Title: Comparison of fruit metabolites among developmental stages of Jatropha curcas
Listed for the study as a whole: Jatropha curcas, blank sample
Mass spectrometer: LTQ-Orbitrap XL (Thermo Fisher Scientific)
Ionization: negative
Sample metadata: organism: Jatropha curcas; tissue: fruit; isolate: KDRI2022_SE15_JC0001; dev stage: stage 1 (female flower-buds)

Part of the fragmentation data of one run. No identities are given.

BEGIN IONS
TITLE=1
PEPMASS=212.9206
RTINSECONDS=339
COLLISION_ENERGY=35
128.936 100
195.092 2
END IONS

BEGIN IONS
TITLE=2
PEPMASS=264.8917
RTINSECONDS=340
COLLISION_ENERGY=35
96.975 1
128.931 4
180.969 100
END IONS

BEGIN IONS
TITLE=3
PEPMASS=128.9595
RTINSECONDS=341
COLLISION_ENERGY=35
57.095 100
73.177 7
83.729 6
85.008 47
101.100 5
END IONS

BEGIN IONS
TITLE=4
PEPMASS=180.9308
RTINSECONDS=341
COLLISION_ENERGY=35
79.068 1
96.936 100
END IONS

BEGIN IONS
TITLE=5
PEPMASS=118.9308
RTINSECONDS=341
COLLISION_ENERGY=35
99.877 100
END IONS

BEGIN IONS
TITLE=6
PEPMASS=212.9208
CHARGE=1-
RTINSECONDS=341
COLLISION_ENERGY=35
97.898 9
128.998 100
176.992 3
195.084 64
END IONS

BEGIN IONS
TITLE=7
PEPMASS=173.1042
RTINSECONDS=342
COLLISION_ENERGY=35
89.011 3
97.062 8
99.002 2
131.026 100
154.875 3
156.059 14
END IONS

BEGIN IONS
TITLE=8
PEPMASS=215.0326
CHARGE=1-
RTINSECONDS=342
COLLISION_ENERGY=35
79.023 100
126.850 2
140.097 2
140.979 2
152.994 1
END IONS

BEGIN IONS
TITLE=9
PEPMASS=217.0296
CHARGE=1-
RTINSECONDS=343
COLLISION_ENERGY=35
78.990 31
89.044 68
126.922 85
143.124 14
156.037 9
173.081 15
179.182 6
188.961 49
198.982 100
END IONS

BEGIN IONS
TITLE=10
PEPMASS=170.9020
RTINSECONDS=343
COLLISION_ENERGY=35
79.030 43
96.942 100
152.841 26
END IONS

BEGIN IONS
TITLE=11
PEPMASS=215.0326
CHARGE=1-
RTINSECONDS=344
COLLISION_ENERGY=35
79.058 100
140.877 10
152.952 19
171.144 10
END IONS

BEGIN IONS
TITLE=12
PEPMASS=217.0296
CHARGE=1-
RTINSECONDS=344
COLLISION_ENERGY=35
79.034 4
97.067 4
126.993 67
143.045 4
144.960 100
188.862 59
199.133 8
END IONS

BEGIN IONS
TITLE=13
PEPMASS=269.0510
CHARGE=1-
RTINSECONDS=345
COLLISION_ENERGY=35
88.985 100
133.030 5
170.989 7
232.990 14
END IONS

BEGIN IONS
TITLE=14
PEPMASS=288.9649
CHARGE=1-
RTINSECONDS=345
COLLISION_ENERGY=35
97.031 3
108.876 100
119.888 1
168.201 2
191.068 11
199.006 4
215.114 6
270.976 2
END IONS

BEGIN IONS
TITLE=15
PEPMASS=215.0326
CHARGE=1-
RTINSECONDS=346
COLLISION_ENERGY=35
78.983 100
140.175 59
153.135 14
153.967 29
179.159 20
END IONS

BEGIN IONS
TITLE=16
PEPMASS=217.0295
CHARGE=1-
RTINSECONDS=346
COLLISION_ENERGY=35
89.004 55
122.906 1
127.012 100
171.027 2
180.988 3
188.922 76
198.838 9
END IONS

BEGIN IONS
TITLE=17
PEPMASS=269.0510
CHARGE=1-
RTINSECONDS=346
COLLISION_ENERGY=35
88.958 100
133.139 7
171.110 3
233.020 1
END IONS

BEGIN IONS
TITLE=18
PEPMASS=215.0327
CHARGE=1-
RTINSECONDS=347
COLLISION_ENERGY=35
79.062 100
140.911 9
154.117 12
END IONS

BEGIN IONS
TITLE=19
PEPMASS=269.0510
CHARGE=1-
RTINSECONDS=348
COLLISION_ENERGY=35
89.046 100
133.134 5
170.975 6
251.057 2
END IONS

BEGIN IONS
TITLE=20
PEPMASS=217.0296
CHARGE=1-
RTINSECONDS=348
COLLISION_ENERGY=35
78.921 2
89.102 62
127.033 81
144.188 24
144.927 100
188.871 54
198.928 5
END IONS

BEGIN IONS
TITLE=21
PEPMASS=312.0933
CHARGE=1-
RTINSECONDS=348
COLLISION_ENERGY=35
97.066 1
113.941 3
132.083 100
162.171 1
176.016 1
214.068 77
222.043 2
268.184 1
275.982 1
293.188 2
END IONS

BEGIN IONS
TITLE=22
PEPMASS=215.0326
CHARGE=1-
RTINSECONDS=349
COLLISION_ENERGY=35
79.016 100
97.084 10
139.990 14
140.899 29
153.116 12
END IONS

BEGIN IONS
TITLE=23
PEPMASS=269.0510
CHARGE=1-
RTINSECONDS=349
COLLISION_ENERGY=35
88.990 100
132.984 2
171.035 7
251.120 1
END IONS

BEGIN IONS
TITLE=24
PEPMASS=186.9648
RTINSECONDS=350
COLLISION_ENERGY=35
88.967 100
END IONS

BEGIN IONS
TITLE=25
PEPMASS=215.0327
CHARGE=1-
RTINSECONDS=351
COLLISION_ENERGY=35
78.938 86
140.887 23
153.017 100
171.204 16
179.114 12
184.904 13
197.152 16
END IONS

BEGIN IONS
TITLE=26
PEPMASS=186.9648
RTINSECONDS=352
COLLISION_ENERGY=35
88.971 100
END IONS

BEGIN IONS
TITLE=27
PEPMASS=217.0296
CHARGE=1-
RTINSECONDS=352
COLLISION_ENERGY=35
88.924 79
127.024 100
188.896 70
END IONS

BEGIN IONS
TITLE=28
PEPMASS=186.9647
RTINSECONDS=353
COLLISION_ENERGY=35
89.011 100
END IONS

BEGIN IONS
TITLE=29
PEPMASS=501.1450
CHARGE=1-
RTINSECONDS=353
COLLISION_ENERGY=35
157.089 1
175.069 24
217.157 3
247.083 2
277.118 3
337.107 8
339.082 45
381.177 11
411.117 73
441.094 100
483.000 1
END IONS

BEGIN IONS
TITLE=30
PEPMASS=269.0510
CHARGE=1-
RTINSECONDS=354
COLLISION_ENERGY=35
88.976 100
148.963 2
171.076 11
END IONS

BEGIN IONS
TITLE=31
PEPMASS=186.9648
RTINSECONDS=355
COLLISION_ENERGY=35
88.962 100
END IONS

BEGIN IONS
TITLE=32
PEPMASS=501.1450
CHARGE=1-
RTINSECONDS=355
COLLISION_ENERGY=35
157.075 2
175.097 24
217.133 3
247.001 3
277.072 2
337.146 8
339.033 46
381.193 9
411.050 72
441.090 100
471.178 1
483.135 2
END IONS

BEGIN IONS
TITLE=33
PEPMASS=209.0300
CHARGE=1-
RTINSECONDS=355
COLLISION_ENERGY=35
85.019 45
128.978 2
133.080 2
147.072 7
190.966 100
END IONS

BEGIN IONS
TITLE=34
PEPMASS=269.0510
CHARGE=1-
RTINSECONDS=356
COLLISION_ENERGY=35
88.946 100
131.135 2
149.109 2
171.011 6
195.053 2
END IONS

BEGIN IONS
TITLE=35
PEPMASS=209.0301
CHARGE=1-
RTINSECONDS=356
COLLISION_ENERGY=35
85.065 48
129.072 2
133.162 2
147.122 6
191.025 100
END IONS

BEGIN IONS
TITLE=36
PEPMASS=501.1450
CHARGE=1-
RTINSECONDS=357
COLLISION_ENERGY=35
157.086 2
175.123 24
217.065 3
246.938 1
277.115 3
337.150 7
339.064 41
381.193 11
411.049 76
441.053 100
483.130 2
END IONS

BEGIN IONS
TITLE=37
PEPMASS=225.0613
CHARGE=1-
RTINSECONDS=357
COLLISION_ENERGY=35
89.021 2
179.025 100
END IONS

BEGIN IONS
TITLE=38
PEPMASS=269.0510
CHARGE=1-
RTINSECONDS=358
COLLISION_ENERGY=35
88.958 100
149.024 1
171.094 1
179.035 2
251.033 2
END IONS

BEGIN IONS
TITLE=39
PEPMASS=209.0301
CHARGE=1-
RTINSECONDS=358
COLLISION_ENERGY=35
85.058 45
129.042 1
133.073 2
147.050 7
191.024 100
END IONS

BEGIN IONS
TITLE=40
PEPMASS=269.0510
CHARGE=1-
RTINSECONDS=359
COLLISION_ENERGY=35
88.959 100
END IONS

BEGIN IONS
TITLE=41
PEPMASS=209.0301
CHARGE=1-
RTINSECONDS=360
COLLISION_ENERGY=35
85.012 42
129.094 2
133.094 2
147.060 6
191.038 100
END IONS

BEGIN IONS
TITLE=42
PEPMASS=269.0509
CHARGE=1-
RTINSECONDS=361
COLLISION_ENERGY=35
88.972 100
195.043 1
251.225 1
END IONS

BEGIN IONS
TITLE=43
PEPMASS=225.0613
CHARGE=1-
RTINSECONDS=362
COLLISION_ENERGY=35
161.092 1
178.975 100
END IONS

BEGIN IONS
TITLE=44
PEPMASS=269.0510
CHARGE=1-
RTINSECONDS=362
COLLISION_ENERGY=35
88.984 100
195.052 1
END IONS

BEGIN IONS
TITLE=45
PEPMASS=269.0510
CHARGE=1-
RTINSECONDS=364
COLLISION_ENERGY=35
89.010 100
195.162 1
END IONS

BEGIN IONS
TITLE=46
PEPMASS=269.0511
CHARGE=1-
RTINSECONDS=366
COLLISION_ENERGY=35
88.939 100
251.098 1
END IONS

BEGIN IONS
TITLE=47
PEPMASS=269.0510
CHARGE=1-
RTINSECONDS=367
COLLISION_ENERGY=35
89.014 100
END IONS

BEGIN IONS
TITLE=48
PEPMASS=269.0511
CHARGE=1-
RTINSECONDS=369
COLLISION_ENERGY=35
88.987 100
END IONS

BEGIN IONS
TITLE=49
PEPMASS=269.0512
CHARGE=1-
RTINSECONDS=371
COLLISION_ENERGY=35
88.946 100
END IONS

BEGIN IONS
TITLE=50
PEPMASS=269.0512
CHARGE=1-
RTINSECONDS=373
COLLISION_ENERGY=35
89.008 100
END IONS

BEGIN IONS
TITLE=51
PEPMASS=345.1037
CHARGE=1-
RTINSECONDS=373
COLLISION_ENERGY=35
129.105 1
165.004 100
256.912 12
END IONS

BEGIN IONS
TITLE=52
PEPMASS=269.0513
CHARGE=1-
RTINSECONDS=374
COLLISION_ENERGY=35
88.986 100
END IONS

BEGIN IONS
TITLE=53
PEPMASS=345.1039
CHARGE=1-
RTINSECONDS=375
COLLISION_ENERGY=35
129.036 1
165.092 100
257.016 20
END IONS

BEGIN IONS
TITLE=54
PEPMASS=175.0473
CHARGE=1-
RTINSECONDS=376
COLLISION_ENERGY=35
132.017 100
158.069 4
END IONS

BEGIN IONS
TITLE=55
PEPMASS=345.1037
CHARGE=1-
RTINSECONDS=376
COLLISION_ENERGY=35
135.113 2
165.106 100
256.895 27
300.172 1
END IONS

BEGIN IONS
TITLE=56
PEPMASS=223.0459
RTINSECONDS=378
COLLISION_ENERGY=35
113.113 1
117.023 1
125.128 27
129.033 3
143.010 9
147.015 8
161.112 1
169.081 1
177.109 1
205.073 100
END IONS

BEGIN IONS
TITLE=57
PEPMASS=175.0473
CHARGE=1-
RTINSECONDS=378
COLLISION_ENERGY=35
132.071 100
158.089 3
END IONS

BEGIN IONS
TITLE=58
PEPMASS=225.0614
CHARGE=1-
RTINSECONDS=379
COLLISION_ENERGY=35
89.031 1
135.163 2
179.016 100
207.123 4
END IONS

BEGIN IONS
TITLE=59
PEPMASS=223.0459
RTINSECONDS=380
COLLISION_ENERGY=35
117.044 1
125.148 27
129.142 3
143.101 9
147.132 9
161.139 1
165.075 1
168.998 2
177.121 2
205.006 100
END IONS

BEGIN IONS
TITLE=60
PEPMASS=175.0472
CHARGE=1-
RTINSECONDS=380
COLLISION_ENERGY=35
132.034 100
158.077 4
END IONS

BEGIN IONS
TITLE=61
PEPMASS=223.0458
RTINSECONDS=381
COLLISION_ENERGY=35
117.127 1
125.015 26
129.120 3
143.085 10
147.083 8
161.040 2
165.089 1
169.097 1
177.094 2
205.040 100
END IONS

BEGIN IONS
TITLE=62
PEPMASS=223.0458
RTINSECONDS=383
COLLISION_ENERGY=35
113.063 1
117.098 1
125.059 27
129.084 3
143.068 9
147.102 8
161.111 2
165.043 3
169.128 2
177.132 2
205.013 100
END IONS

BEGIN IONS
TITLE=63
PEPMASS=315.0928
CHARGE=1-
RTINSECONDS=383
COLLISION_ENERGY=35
135.039 100
179.167 2
278.993 2
296.771 4
END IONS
